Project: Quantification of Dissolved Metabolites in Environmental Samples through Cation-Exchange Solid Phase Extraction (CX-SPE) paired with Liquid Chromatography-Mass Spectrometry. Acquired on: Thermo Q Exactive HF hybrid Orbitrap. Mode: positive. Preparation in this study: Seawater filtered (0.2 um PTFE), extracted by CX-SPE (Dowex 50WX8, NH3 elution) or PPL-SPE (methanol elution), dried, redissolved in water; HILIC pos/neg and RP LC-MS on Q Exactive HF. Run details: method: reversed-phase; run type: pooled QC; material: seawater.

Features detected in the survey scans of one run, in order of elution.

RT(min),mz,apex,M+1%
5.16,192.066,8.8e4,-
5.16,212.165,1.1e5,-
5.17,188.564,3.2e5,-
5.17,150.091,2.4e5,12
5.17,164.107,1.0e5,-
5.18,146.039,6.3e4,-
5.18,184.170,1.3e5,-
5.18,169.977,1.2e5,-
5.19,199.988,3.3e5,-
5.19,328.101,3.2e5,17
5.22,452.571,1.2e5,33
5.22,147.044,7.1e4,-
5.23,188.564,3.9e5,-
5.23,231.048,7.7e4,-
5.23,181.524,6.7e4,-
5.24,161.565,1.3e5,24
5.24,524.284,8.3e4,-
5.24,367.020,7.4e4,-
5.25,199.988,3.4e5,-
5.25,202.037,9.8e4,-
5.26,153.091,1.4e5,-
5.26,133.032,7.0e4,-
5.26,167.576,7.0e4,-
5.26,151.075,6.7e4,-
5.26,188.564,3.7e5,-
5.26,252.091,8.0e4,-
5.27,179.107,5.9e5,10
5.27,211.079,3.1e5,10
5.27,350.082,1.3e5,-
5.29,240.196,1.6e5,-
5.29,202.144,1.0e5,-
5.29,147.062,7.9e4,-
5.29,184.133,1.7e5,-
5.30,288.196,1.4e5,19
5.30,238.180,8.0e4,-
5.30,316.155,7.2e4,-
5.31,156.060,4.0e5,14
5.31,176.573,1.0e5,-
5.32,188.564,3.5e5,-
5.32,105.034,3.5e5,8
5.33,256.155,3.7e5,13
5.33,102.533,2.5e5,-
5.33,166.052,9.5e4,-
5.33,165.091,6.2e4,-
5.34,198.004,1.7e5,-
5.34,350.082,1.1e5,-
5.35,230.139,1.1e5,-
5.35,177.091,7.8e4,-
5.35,202.180,6.2e4,-
5.36,244.134,6.9e4,-
5.36,139.112,2.5e5,10
5.36,157.122,2.1e5,-
5.37,152.098,1.4e5,-
5.38,166.123,3.2e5,11
5.39,302.212,8.2e4,-
5.39,179.075,6.7e4,-
5.39,463.230,6.3e4,49
5.39,123.097,2.2e5,-
5.40,183.989,6.2e4,-
5.41,162.091,1.1e5,-
5.42,191.164,2.0e5,-
5.42,236.222,1.1e5,-
5.43,213.146,1.3e5,-
5.43,373.234,5.3e5,17
5.43,199.988,2.9e5,-
5.44,151.075,6.2e4,-
5.44,353.124,1.7e5,18
5.49,102.533,2.7e5,-
5.50,188.564,3.6e5,-
5.50,191.070,3.3e5,13
5.51,328.100,2.4e5,19
5.51,136.022,1.8e5,-
5.51,181.086,6.4e4,-
5.52,176.554,1.9e5,-
5.52,105.034,1.3e5,-
5.53,175.075,1.7e5,-
5.53,163.075,1.7e5,-
5.53,228.139,9.8e4,-
5.53,161.060,7.3e4,-
5.54,167.576,6.9e4,-
5.54,155.107,1.0e5,-
5.54,288.196,6.3e4,-
5.55,209.108,1.4e5,-
5.55,254.136,6.2e4,-
5.55,258.149,1.2e5,-
5.56,166.123,4.8e5,10
5.56,199.988,3.0e5,-
5.59,240.196,1.2e5,16
5.59,177.091,8.7e4,-
5.61,296.141,8.0e4,-
5.62,308.128,6.2e4,-
5.63,199.988,2.9e5,-
5.63,232.154,1.2e5,-
5.63,244.227,8.0e4,-
5.63,310.223,7.5e4,-
5.65,188.564,3.6e5,-
5.65,293.196,1.2e5,-
5.65,230.139,2.4e5,-
5.65,315.178,1.2e5,-
5.66,249.095,2.6e5,-
5.66,243.088,1.7e5,-
5.66,166.086,7.6e4,-
5.66,205.565,7.4e4,-
5.66,138.091,6.3e4,-
5.67,105.034,7.7e4,-
5.67,181.086,6.2e4,-
5.70,162.091,2.2e5,14
5.70,250.202,6.4e4,-
5.71,205.144,1.5e5,12
5.71,227.125,8.2e4,-
5.71,186.055,6.7e4,-
5.71,222.170,6.2e4,-
5.71,124.112,6.2e4,-
5.72,188.564,3.6e5,-
5.72,453.344,1.0e5,-
5.75,199.988,2.6e5,-
5.75,250.051,7.7e4,-
5.76,312.160,1.1e5,-
5.76,322.186,7.1e4,-
5.77,346.175,9.6e4,-
5.78,166.123,5.0e5,10
5.78,109.065,1.1e5,-
5.78,151.112,1.0e5,-
5.79,139.112,8.7e4,-
5.79,207.065,7.7e4,-
5.80,179.070,6.5e4,-
5.81,199.988,2.9e5,-
5.81,240.150,1.0e5,-
5.82,218.157,1.2e5,-
5.82,171.138,1.7e5,-
5.84,191.070,7.7e4,-
5.85,181.122,8.4e4,-
5.85,199.133,7.4e4,-
5.86,244.191,7.2e4,-
5.86,111.021,3.3e5,-
5.86,224.128,6.5e4,-
5.89,200.147,5.3e5,-
5.89,174.092,1.2e5,-
5.89,356.132,6.7e4,-
5.90,180.138,2.1e5,-
5.91,288.217,9.1e4,-
5.93,183.989,6.5e4,-
5.94,273.207,1.0e5,43
5.94,284.128,1.0e5,-
5.96,221.081,6.6e4,-
5.96,285.131,6.5e4,-
5.97,162.091,1.0e5,-
5.98,177.091,7.8e4,-
5.98,212.165,7.1e4,-
5.98,230.175,5.1e5,12
6.00,151.075,2.8e5,10
6.00,470.371,5.6e5,30
6.00,246.149,1.5e5,29
6.00,164.107,6.2e4,-
6.01,227.103,4.4e5,16
6.01,328.223,3.6e5,16
6.01,246.113,2.0e5,15
6.02,283.165,1.9e5,15
6.02,305.147,7.9e4,-
6.02,141.030,7.3e4,-
6.02,191.045,6.7e4,-
6.03,286.180,6.2e4,-
6.03,183.989,6.4e4,-
6.05,384.296,8.7e4,20
6.06,175.075,1.5e5,-
6.07,389.251,9.0e4,-
6.09,187.133,9.8e4,-
6.09,286.180,7.5e4,-
6.10,221.074,2.1e5,-
6.10,198.185,1.2e5,-
6.10,169.122,6.8e4,-
6.10,204.139,2.5e5,12
6.12,315.158,6.8e4,-
6.12,121.029,6.1e4,-
6.13,149.060,1.9e5,-
6.13,164.552,1.1e5,-
6.13,287.071,1.0e5,-
6.14,111.021,3.1e5,-
6.14,210.185,1.4e5,-
6.15,191.107,1.0e5,-
6.15,195.138,6.3e4,-
6.16,195.084,1.6e5,-
6.16,213.037,7.3e4,-
6.17,268.170,2.2e5,21
6.17,144.138,5.0e5,9
6.17,422.142,2.5e5,26
6.18,163.039,1.2e5,-
6.18,194.154,9.3e4,-
6.19,206.081,1.9e5,-
6.19,236.165,2.3e5,-
6.19,184.043,7.1e4,-
6.20,272.199,8.2e4,-
6.22,188.564,4.4e5,-
6.23,421.093,2.5e5,30
6.23,213.091,1.9e5,-
6.23,225.094,1.4e5,17
6.24,183.989,7.0e4,-
6.26,233.201,1.3e5,-
6.27,176.071,1.5e5,-
6.27,217.078,9.7e4,-
6.27,202.123,6.8e4,-
6.28,217.089,1.4e5,-
6.28,210.197,8.1e4,-
6.29,162.068,1.7e5,21
6.29,139.112,9.9e4,-
6.29,235.076,7.9e4,-
6.29,203.128,1.7e5,-
6.29,182.581,1.2e5,22
6.29,356.132,1.1e5,30
6.29,323.128,1.1e5,-
6.29,185.117,9.5e4,-
6.29,282.102,8.2e4,-
6.30,151.075,1.2e5,-
6.31,205.123,5.8e5,12
6.32,260.165,7.1e4,-
6.32,183.989,6.7e4,-
6.33,167.107,2.1e5,10
6.33,149.096,1.9e5,11
6.33,165.091,8.3e4,-
6.33,421.093,4.5e5,29
6.33,189.091,1.4e5,-
6.35,110.522,2.8e5,-
6.35,175.075,1.8e5,17
6.35,216.160,1.6e5,-
6.35,225.055,9.6e4,-
6.35,243.065,9.5e4,-
6.36,198.149,2.6e5,12
6.37,188.564,3.5e5,-
6.37,296.141,1.0e5,-
6.37,180.138,2.1e5,-
6.37,195.084,7.9e4,-
6.38,181.054,2.5e5,19
6.39,200.074,3.1e5,9
6.39,147.081,6.7e4,-
6.39,183.989,6.6e4,-
6.40,255.159,2.3e5,17
6.41,163.075,1.7e5,-
6.41,356.132,1.1e5,-
6.41,202.217,1.1e5,-
6.42,102.092,2.1e5,-
6.42,177.091,1.7e5,-
6.42,199.988,3.1e5,-
6.42,205.086,1.2e5,-
6.42,103.533,6.8e4,-
6.43,151.035,5.8e5,-
6.43,111.541,3.3e5,-
6.43,157.029,1.5e5,-
6.43,222.536,1.5e5,-
6.43,173.603,1.2e5,-
6.43,181.090,1.0e5,-
6.44,101.985,1.4e5,-
6.44,110.521,1.1e5,-
6.44,203.122,8.8e4,-
6.44,178.991,8.1e4,-
6.44,248.182,6.7e4,-
6.44,156.984,3.9e5,-
6.44,147.031,3.2e5,-
6.44,152.995,1.7e5,-
6.44,91.028,1.2e5,-
6.44,94.546,1.2e5,-
6.44,122.097,1.1e5,-
6.44,165.113,7.9e4,-
6.44,215.070,7.5e4,-
6.44,244.170,7.3e4,-
6.44,212.033,6.2e4,-
6.45,193.615,4.3e5,-
6.45,171.006,2.4e5,-
6.45,192.976,2.0e5,-
6.45,137.988,1.8e5,-
6.45,124.041,1.5e5,-
6.45,166.159,8.4e4,-
6.45,182.033,7.4e4,-
6.45,149.133,6.9e4,-
6.45,247.178,5.9e5,-
6.45,309.149,2.6e5,-
6.45,109.023,2.1e5,-
6.45,217.089,2.0e5,-
6.45,125.038,1.7e5,-
6.45,183.936,1.2e5,-
6.45,184.819,1.1e5,-
6.45,183.523,9.2e4,-
6.45,153.033,9.0e4,-
6.45,128.107,8.9e4,-
6.45,152.588,8.2e4,-
6.45,283.275,7.8e4,-
6.45,186.019,7.2e4,-
6.45,132.531,6.9e4,-
6.45,174.034,6.8e4,-
6.45,124.112,6.4e4,-
6.46,183.521,2.4e5,-
6.46,184.821,2.2e5,-
6.46,152.036,9.1e4,-
6.46,195.994,8.5e4,-
6.46,350.175,8.2e4,-
6.46,92.523,7.7e4,-
6.46,389.314,7.2e4,-
6.46,124.044,6.7e4,-
6.46,111.021,3.6e5,-
6.46,222.538,1.2e5,-
6.46,209.077,9.4e4,-
6.46,140.015,8.9e4,-
6.46,282.131,8.2e4,-
6.46,110.519,7.0e4,-
6.47,193.974,7.1e4,-
6.47,168.016,5.0e5,-
6.47,225.030,1.9e5,-
6.47,194.975,1.3e5,-
6.48,356.186,1.9e5,-
6.48,190.979,3.3e5,-
6.48,158.981,1.4e5,-
6.48,156.991,1.3e5,-
6.48,113.036,9.0e4,-
6.48,226.086,7.7e4,-
6.48,201.131,6.7e4,-
6.49,234.170,1.7e5,-
6.49,116.071,1.3e5,-
6.50,188.563,4.2e5,-
6.50,210.205,1.1e5,-
6.50,183.989,7.2e4,-
6.50,251.070,1.0e5,-
6.51,254.081,8.9e4,-
6.51,232.097,8.9e4,-
6.51,110.522,3.1e5,-
6.52,169.122,8.3e4,-
6.52,189.091,2.0e5,-
6.52,271.097,1.1e5,-
6.52,114.039,7.6e4,-
6.53,163.075,2.9e5,13
6.53,253.086,1.0e5,-
6.53,193.086,7.5e4,-
6.54,165.091,2.5e5,-
6.54,332.238,7.3e4,-
6.55,201.037,6.3e4,-
6.56,273.058,1.1e5,-
6.56,211.076,6.2e4,-
6.56,438.083,9.0e4,-
6.57,209.100,9.3e4,-
6.58,204.102,1.7e5,14
6.59,330.264,1.0e5,-
6.60,272.165,7.8e4,-
6.61,227.107,2.1e5,16
6.61,159.081,1.5e5,-
6.61,155.994,1.1e5,-
6.62,230.085,3.2e5,10
6.62,196.059,1.4e5,-
6.62,183.989,7.1e4,-
6.62,197.154,6.2e4,-
6.64,193.068,1.1e5,-
6.64,180.138,1.9e5,-
6.65,193.086,6.6e4,-
6.66,173.165,4.2e5,10
6.66,111.537,8.3e4,-
6.66,183.989,7.3e4,-
6.67,163.112,1.8e5,-
6.67,176.107,1.6e5,-
6.67,178.123,9.1e4,-
6.67,202.180,6.1e4,-
6.68,199.988,2.5e5,-
6.68,209.100,1.6e5,-
6.68,200.165,8.1e4,-
6.68,253.086,6.7e4,-
6.69,205.086,1.1e5,-
6.70,194.064,3.9e5,9
6.71,188.564,4.5e5,-
6.71,111.021,3.2e5,-
6.71,217.089,1.2e5,-
6.71,195.533,9.8e4,-
6.71,225.091,6.8e4,-
6.72,158.154,2.4e5,-
6.72,188.107,1.7e5,-
6.72,198.055,1.0e5,-
6.72,234.113,6.5e4,-
6.72,167.549,1.8e5,18
6.72,274.090,9.7e4,-
6.73,260.149,1.4e5,17
6.73,188.564,4.6e5,-
6.73,210.185,3.9e5,14
6.74,231.102,1.8e5,17
6.75,199.988,2.4e5,-
6.75,305.207,9.3e4,-
6.75,153.128,6.5e4,-
6.77,217.089,1.3e5,-
6.78,309.254,7.3e4,-
6.78,188.071,6.9e4,-
6.78,200.107,9.0e4,-
6.79,103.038,1.0e5,-
6.79,192.138,7.8e4,-
6.80,260.114,9.9e4,-
6.80,235.097,9.6e4,-
6.80,235.181,8.9e4,-
6.80,168.010,7.8e4,-
6.80,187.127,2.3e5,-
6.81,165.058,6.5e4,-
6.81,253.090,6.1e4,-
6.81,254.175,1.1e5,-
6.81,299.233,1.1e5,-
6.81,249.206,9.6e4,-
6.81,271.202,7.3e4,-
6.84,194.064,2.6e5,-
6.85,189.091,1.3e5,-
